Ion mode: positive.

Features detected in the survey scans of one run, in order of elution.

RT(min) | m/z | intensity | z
15.68 | 645.625 | 2.4e1 | -
15.68 | 511.498 | 2.3e1 | -
15.68 | 561.512 | 2.2e1 | -
15.68 | 597.614 | 2.2e1 | -
15.68 | 700.656 | 2.0e1 | -
15.68 | 665.678 | 1.8e1 | -
15.68 | 470.477 | 1.4e1 | -
15.69 | 284.911 | 4.2e1 | -
15.69 | 712.675 | 1.6e1 | -
15.69 | 524.518 | 5.6e1 | -
15.69 | 636.637 | 4.7e1 | -
15.69 | 537.523 | 2.8e1 | -
15.69 | 647.629 | 2.7e1 | -
15.69 | 597.601 | 2.4e1 | -
15.69 | 408.347 | 1.9e1 | -
15.70 | 552.553 | 6.9e1 | -
15.70 | 604.579 | 6.4e1 | -
15.70 | 546.506 | 3.5e1 | -
15.70 | 599.531 | 1.9e1 | -
15.70 | 456.448 | 1.2e1 | -
15.71 | 580.586 | 6.5e1 | -
15.71 | 633.615 | 3.2e1 | -
15.72 | 526.535 | 5.9e1 | -
15.72 | 574.531 | 3.7e1 | -
15.72 | 609.616 | 3.6e1 | -
15.72 | 644.613 | 3.5e1 | -
15.72 | 591.565 | 3.5e1 | -
15.72 | 690.676 | 3.4e1 | -
15.73 | 594.601 | 5.9e1 | -
15.73 | 496.480 | 3.4e1 | 1
15.73 | 603.561 | 3.3e1 | -
15.73 | 672.643 | 2.9e1 | -
15.73 | 637.666 | 2.3e1 | -
15.73 | 698.660 | 1.6e1 | -
15.74 | 662.657 | 4.8e1 | -
15.74 | 763.447 | 3.4e1 | -
15.74 | 541.551 | 2.6e1 | -
15.74 | 639.667 | 2.1e1 | -
15.74 | 508.270 | 1.5e1 | -
15.75 | 576.549 | 6.2e1 | -
15.75 | 593.579 | 5.0e1 | -
15.75 | 610.624 | 4.8e1 | -
15.75 | 565.550 | 4.3e1 | -
15.75 | 600.552 | 3.7e1 | -
15.75 | 494.471 | 3.5e1 | -
15.75 | 142.988 | 2.9e1 | -
15.75 | 165.992 | 2.8e1 | -
15.75 | 648.638 | 5.4e1 | -
15.75 | 510.501 | 4.7e1 | -
15.75 | 670.627 | 2.9e1 | -
15.75 | 286.906 | 2.2e1 | -
15.75 | 718.702 | 2.1e1 | -
15.76 | 674.652 | 5.0e1 | -
15.76 | 539.529 | 3.7e1 | -
15.76 | 663.656 | 2.4e1 | -
15.76 | 509.340 | 1.7e1 | -
15.76 | 171.146 | 1.2e1 | -
15.77 | 536.524 | 5.9e1 | -
15.77 | 636.632 | 5.1e1 | -
15.77 | 534.502 | 3.8e1 | -
15.77 | 339.344 | 3.4e1 | -
15.77 | 651.658 | 2.7e1 | -
15.77 | 704.706 | 2.7e1 | -
15.78 | 562.532 | 6.8e1 | -
15.78 | 551.533 | 4.3e1 | -
15.78 | 652.670 | 4.0e1 | -
15.78 | 605.574 | 3.8e1 | -
15.78 | 664.675 | 3.8e1 | -
15.78 | 678.675 | 3.1e1 | -
15.78 | 525.520 | 2.5e1 | -
15.78 | 675.672 | 2.1e1 | -
15.78 | 341.266 | 1.4e1 | -
15.78 | 102.131 | 1.3e1 | -
15.79 | 112.517 | 5.0e1 | -
15.79 | 610.634 | 4.3e1 | -
15.79 | 384.353 | 4.3e1 | -
15.79 | 520.489 | 2.9e1 | -
15.79 | 182.196 | 2.9e1 | -
15.79 | 623.632 | 2.8e1 | -
15.79 | 702.677 | 2.3e1 | -
15.79 | 689.678 | 2.3e1 | -
15.79 | 655.603 | 1.3e1 | -
15.80 | 507.271 | 5.7e1 | -
15.80 | 638.652 | 4.1e1 | -
15.80 | 652.659 | 3.4e1 | -
15.80 | 561.506 | 3.4e1 | -
15.80 | 598.615 | 2.9e1 | -
15.80 | 407.333 | 2.8e1 | -
15.80 | 506.467 | 2.8e1 | -
15.80 | 356.192 | 2.6e1 | -
15.80 | 659.616 | 2.4e1 | -
15.80 | 399.208 | 2.1e1 | -
15.80 | 570.475 | 2.1e1 | -
15.80 | 513.520 | 2.0e1 | -
15.80 | 102.088 | 1.6e1 | -
15.80 | 681.714 | 1.3e1 | -
15.80 | 576.546 | 6.6e1 | -
15.80 | 354.196 | 5.9e1 | -
15.80 | 674.642 | 4.4e1 | -
15.80 | 398.215 | 3.6e1 | -
15.80 | 710.654 | 1.8e1 | -
15.81 | 634.625 | 6.2e1 | -
15.81 | 526.527 | 4.6e1 | -
15.81 | 577.542 | 4.4e1 | -
15.81 | 593.590 | 4.1e1 | -
15.81 | 658.634 | 3.7e1 | -
15.81 | 629.581 | 2.4e1 | -
15.81 | 570.601 | 2.1e1 | -
15.81 | 511.501 | 2.1e1 | -
15.82 | 540.551 | 6.9e1 | -
15.82 | 548.519 | 5.9e1 | -
15.82 | 607.594 | 3.9e1 | -
15.82 | 617.568 | 3.4e1 | -
15.82 | 615.554 | 2.9e1 | -
15.82 | 471.252 | 2.6e1 | -
15.82 | 100.015 | 2.5e1 | -
15.82 | 103.958 | 2.3e1 | -
15.83 | 538.531 | 7.1e1 | -
15.83 | 618.599 | 6.2e1 | -
15.83 | 536.518 | 5.5e1 | 1
15.83 | 555.561 | 3.7e1 | -
15.83 | 546.509 | 3.7e1 | -
15.83 | 589.548 | 3.4e1 | -
15.83 | 569.575 | 3.3e1 | -
15.83 | 625.642 | 3.2e1 | -
15.83 | 528.549 | 2.8e1 | -
15.83 | 471.262 | 2.6e1 | -
15.83 | 599.524 | 2.6e1 | -
15.83 | 401.287 | 2.5e1 | -
15.83 | 453.783 | 2.0e1 | -
15.83 | 626.667 | 1.6e1 | -
15.83 | 937.574 | 1.5e1 | -
15.84 | 618.586 | 5.9e1 | -
15.84 | 526.538 | 4.8e1 | -
15.84 | 223.992 | 4.4e1 | -
15.84 | 664.664 | 4.4e1 | -
15.84 | 631.590 | 3.2e1 | -
15.84 | 542.566 | 3.0e1 | -
15.84 | 698.649 | 2.0e1 | -
15.85 | 524.510 | 5.7e1 | -
15.85 | 560.523 | 3.6e1 | -
15.85 | 506.463 | 3.1e1 | -
15.85 | 647.616 | 2.8e1 | -
15.86 | 560.512 | 3.8e1 | -
15.86 | 539.539 | 3.3e1 | -
15.86 | 115.966 | 2.5e1 | -
15.86 | 407.340 | 2.5e1 | -
15.86 | 527.534 | 2.2e1 | -
15.86 | 470.464 | 2.0e1 | -
15.86 | 693.694 | 1.5e1 | -
15.86 | 596.615 | 5.7e1 | -
15.86 | 638.649 | 5.1e1 | -
15.86 | 520.473 | 3.6e1 | -
15.86 | 586.539 | 3.3e1 | -
15.86 | 138.981 | 2.2e1 | -
15.87 | 554.564 | 6.7e1 | -
15.87 | 537.525 | 3.6e1 | -
15.87 | 337.275 | 2.2e1 | -
15.88 | 674.657 | 3.5e1 | -
15.88 | 587.526 | 2.8e1 | -
15.88 | 647.631 | 2.5e1 | -
15.89 | 620.607 | 6.3e1 | -
15.89 | 243.885 | 5.6e1 | -
15.89 | 136.027 | 2.2e1 | -
15.90 | 588.542 | 5.2e1 | -
15.90 | 602.563 | 5.0e1 | -
15.90 | 551.535 | 4.1e1 | -
15.90 | 539.533 | 3.7e1 | -
15.90 | 572.519 | 3.5e1 | -
15.90 | 563.539 | 3.5e1 | -
15.90 | 182.192 | 2.8e1 | -
15.90 | 533.477 | 2.3e1 | -
15.90 | 665.663 | 2.2e1 | -
15.90 | 102.086 | 1.3e1 | -
15.91 | 635.625 | 3.1e1 | -
15.91 | 612.549 | 3.0e1 | -
15.91 | 413.283 | 2.8e1 | -
15.91 | 523.500 | 2.5e1 | -
15.91 | 613.555 | 2.0e1 | -
15.91 | 622.621 | 6.6e1 | -
15.91 | 567.557 | 4.8e1 | -
15.91 | 380.211 | 4.7e1 | -
15.91 | 646.621 | 4.7e1 | -
15.91 | 581.580 | 4.6e1 | -
15.91 | 676.665 | 4.2e1 | -
15.91 | 616.587 | 4.1e1 | -
15.91 | 690.695 | 3.6e1 | -
15.91 | 656.617 | 3.2e1 | -
15.91 | 385.296 | 3.2e1 | -
15.91 | 146.979 | 3.1e1 | -
15.91 | 704.704 | 2.8e1 | -
15.91 | 245.881 | 2.8e1 | -
15.91 | 561.520 | 2.4e1 | -
15.91 | 720.721 | 1.7e1 | -
15.91 | 391.285 | 1.5e1 | -
15.91 | 424.359 | 1.4e1 | -
15.92 | 636.643 | 6.0e1 | -
15.92 | 648.649 | 5.3e1 | -
15.92 | 588.554 | 5.1e1 | -
15.92 | 507.278 | 3.9e1 | -
15.92 | 617.580 | 3.7e1 | -
15.92 | 672.640 | 3.1e1 | -
15.92 | 284.911 | 2.8e1 | -
15.92 | 541.550 | 2.5e1 | -
15.92 | 728.694 | 1.8e1 | -
15.93 | 634.617 | 6.4e1 | -
15.93 | 313.261 | 4.1e1 | -
15.93 | 680.694 | 3.5e1 | -
15.93 | 395.224 | 2.4e1 | -
15.93 | 399.314 | 1.8e1 | -
15.94 | 574.527 | 4.6e1 | -
15.94 | 508.478 | 3.9e1 | -
15.94 | 690.674 | 3.6e1 | -
15.94 | 623.635 | 3.2e1 | -
15.94 | 663.672 | 2.3e1 | -
15.94 | 244.888 | 1.3e1 | -
15.95 | 576.554 | 5.8e1 | -
15.95 | 660.651 | 4.4e1 | -
15.95 | 637.656 | 2.6e1 | -
15.95 | 659.626 | 2.5e1 | -
15.95 | 533.486 | 2.2e1 | -
15.95 | 484.488 | 2.0e1 | -
15.96 | 538.538 | 6.5e1 | -
15.96 | 648.636 | 5.6e1 | 1
15.96 | 666.676 | 3.8e1 | -
15.96 | 704.691 | 2.9e1 | -
15.96 | 223.987 | 2.8e1 | -
15.96 | 625.652 | 2.2e1 | -
15.96 | 482.460 | 2.2e1 | -
15.96 | 445.311 | 1.8e1 | -
15.96 | 449.372 | 1.3e1 | -
15.97 | 143.960 | 7.1e1 | -
15.97 | 223.993 | 3.2e1 | -
15.97 | 702.693 | 2.4e1 | -
15.97 | 217.107 | 1.8e1 | -
15.97 | 557.469 | 1.4e1 | -
15.97 | 550.526 | 7.2e1 | -
15.97 | 499.499 | 1.6e1 | -
15.97 | 450.387 | 1.3e1 | -
15.98 | 688.668 | 3.9e1 | -
15.98 | 601.551 | 2.6e1 | -
15.98 | 413.275 | 2.4e1 | -
15.98 | 556.453 | 1.6e1 | -
15.99 | 602.564 | 5.2e1 | -
15.99 | 496.484 | 3.4e1 | -
15.99 | 537.519 | 3.2e1 | -
16.00 | 554.565 | 5.6e1 | -
16.00 | 524.521 | 5.2e1 | -
16.00 | 553.553 | 4.1e1 | -
16.00 | 686.656 | 2.9e1 | -
16.00 | 700.677 | 2.6e1 | -
16.00 | 694.718 | 1.8e1 | -
16.00 | 715.190 | 1.6e1 | -
16.01 | 644.599 | 4.6e1 | -
16.01 | 583.594 | 3.3e1 | -
16.01 | 927.240 | 2.3e1 | -
16.01 | 598.632 | 2.3e1 | -
16.01 | 103.959 | 2.3e1 | -
16.01 | 312.047 | 1.7e1 | -
16.01 | 744.726 | 1.6e1 | -
16.02 | 520.484 | 3.5e1 | 1
16.02 | 637.644 | 2.9e1 | -
16.02 | 507.278 | 2.8e1 | -
16.02 | 547.500 | 2.5e1 | -
16.02 | 632.613 | 6.1e1 | -
16.02 | 548.516 | 5.3e1 | -
16.02 | 680.679 | 3.3e1 | -
16.02 | 556.572 | 3.2e1 | 1
16.02 | 357.266 | 2.4e1 | -
16.02 | 660.456 | 1.9e1 | -
16.02 | 653.684 | 1.9e1 | -
16.03 | 560.520 | 3.8e1 | -
16.03 | 701.667 | 1.6e1 | -
16.03 | 138.974 | 1.4e1 | -
16.03 | 504.456 | 1.3e1 | -
16.04 | 630.595 | 5.1e1 | -
16.04 | 616.587 | 4.9e1 | -
16.04 | 498.511 | 2.7e1 | -
16.04 | 542.579 | 2.4e1 | -
16.04 | 587.535 | 2.3e1 | -
16.05 | 582.595 | 6.4e1 | -
16.05 | 664.677 | 5.0e1 | -
16.05 | 595.601 | 3.7e1 | -
16.05 | 186.982 | 2.9e1 | -
16.05 | 506.464 | 2.9e1 | -
16.05 | 645.618 | 2.3e1 | -
16.05 | 310.486 | 2.2e1 | -
16.05 | 443.325 | 1.6e1 | -
16.05 | 498.389 | 1.4e1 | -
16.05 | 699.652 | 1.4e1 | -
16.06 | 604.574 | 6.4e1 | -
16.06 | 200.161 | 5.4e1 | -
16.06 | 589.540 | 4.5e1 | -
16.06 | 715.203 | 2.0e1 | -
16.06 | 487.380 | 1.5e1 | -
16.07 | 608.611 | 7.1e1 | -
16.07 | 522.509 | 3.8e1 | -
16.07 | 666.686 | 3.3e1 | -
16.07 | 706.701 | 2.7e1 | -
16.07 | 528.543 | 2.6e1 | -
16.07 | 677.657 | 2.4e1 | -
16.07 | 480.460 | 2.2e1 | -
16.07 | 742.713 | 2.1e1 | -
16.07 | 371.279 | 1.6e1 | -
16.07 | 533.467 | 1.6e1 | -
16.08 | 524.513 | 6.4e1 | -
16.08 | 632.617 | 5.4e1 | -
16.08 | 674.656 | 4.4e1 | -
16.08 | 569.578 | 3.0e1 | -
16.08 | 450.393 | 1.3e1 | -
16.08 | 636.643 | 7.0e1 | -
16.08 | 568.582 | 6.9e1 | -
16.08 | 596.606 | 5.9e1 | -
16.08 | 591.562 | 3.9e1 | -
16.08 | 672.629 | 3.1e1 | -
16.08 | 702.695 | 2.8e1 | -
16.08 | 470.462 | 1.3e1 | -
16.09 | 616.570 | 5.1e1 | -
16.09 | 567.564 | 4.7e1 | -
16.09 | 539.530 | 2.9e1 | -
16.09 | 689.676 | 1.8e1 | -
16.10 | 562.535 | 5.4e1 | -
16.10 | 678.686 | 4.2e1 | -
16.10 | 496.483 | 3.2e1 | -
16.10 | 690.687 | 2.7e1 | -
16.10 | 615.568 | 2.6e1 | -
16.10 | 520.477 | 2.5e1 | -
16.10 | 399.313 | 2.2e1 | -
16.11 | 664.666 | 4.6e1 | -
16.11 | 676.671 | 4.2e1 | -
16.11 | 574.541 | 3.8e1 | -
16.11 | 672.644 | 3.7e1 | -
16.11 | 600.542 | 3.4e1 | -
16.11 | 145.956 | 3.4e1 | -
16.11 | 558.493 | 2.4e1 | -
16.11 | 542.554 | 2.4e1 | -
16.11 | 712.680 | 1.8e1 | -
16.11 | 391.289 | 1.5e1 | -
16.12 | 646.624 | 6.1e1 | -
16.12 | 602.562 | 4.9e1 | -
16.12 | 607.594 | 4.7e1 | -
16.12 | 609.615 | 4.4e1 | -
16.12 | 553.541 | 3.8e1 | -
16.12 | 652.668 | 3.8e1 | -
16.12 | 559.488 | 2.4e1 | -
16.12 | 487.361 | 1.9e1 | -
16.13 | 243.887 | 5.1e1 | -
16.13 | 658.634 | 5.0e1 | -
16.13 | 588.551 | 4.3e1 | -
16.13 | 526.536 | 4.0e1 | -
16.13 | 635.624 | 3.6e1 | -
16.13 | 601.545 | 2.9e1 | -
16.13 | 661.650 | 2.4e1 | -
16.13 | 453.778 | 2.2e1 | -
16.13 | 624.634 | 5.4e1 | -
16.13 | 579.564 | 4.7e1 | -
16.13 | 656.610 | 2.7e1 | -
16.13 | 101.504 | 1.5e1 | -
16.13 | 217.103 | 1.5e1 | -
16.14 | 576.545 | 6.4e1 | -
16.14 | 686.656 | 3.7e1 | -
16.14 | 651.662 | 3.4e1 | -
16.14 | 113.014 | 2.9e1 | -
16.14 | 341.261 | 1.5e1 | -
16.15 | 538.539 | 6.2e1 | -
16.15 | 638.650 | 5.6e1 | -
16.15 | 510.504 | 4.2e1 | -
16.15 | 603.559 | 3.4e1 | -
16.15 | 522.489 | 3.3e1 | -
16.15 | 665.680 | 2.4e1 | -
16.15 | 518.465 | 2.2e1 | -
16.15 | 506.464 | 2.0e1 | -
16.16 | 662.652 | 5.2e1 | -
16.16 | 570.590 | 2.9e1 | -
16.16 | 704.704 | 2.4e1 | -
16.16 | 706.727 | 2.3e1 | 1
16.16 | 484.488 | 2.3e1 | -
16.16 | 544.480 | 2.1e1 | -
16.16 | 102.087 | 1.5e1 | -
16.17 | 401.292 | 2.9e1 | -
16.17 | 684.643 | 2.8e1 | -
16.17 | 498.503 | 2.6e1 | -
16.17 | 598.623 | 2.3e1 | -
16.17 | 654.577 | 2.0e1 | -
16.18 | 524.517 | 5.0e1 | -
16.18 | 644.615 | 4.8e1 | -
16.18 | 577.554 | 4.4e1 | -
16.18 | 537.511 | 3.6e1 | -
16.18 | 631.600 | 3.6e1 | -
16.18 | 357.262 | 3.3e1 | -
16.18 | 701.661 | 2.3e1 | -
16.18 | 715.198 | 2.2e1 | -
16.18 | 484.389 | 2.0e1 | -
16.18 | 514.543 | 2.0e1 | -
16.19 | 634.627 | 6.8e1 | -
16.19 | 672.632 | 5.4e1 | 1
16.19 | 644.602 | 4.1e1 | -
16.19 | 228.197 | 3.9e1 | -
16.19 | 508.485 | 3.6e1 | -
16.19 | 586.516 | 2.8e1 | -
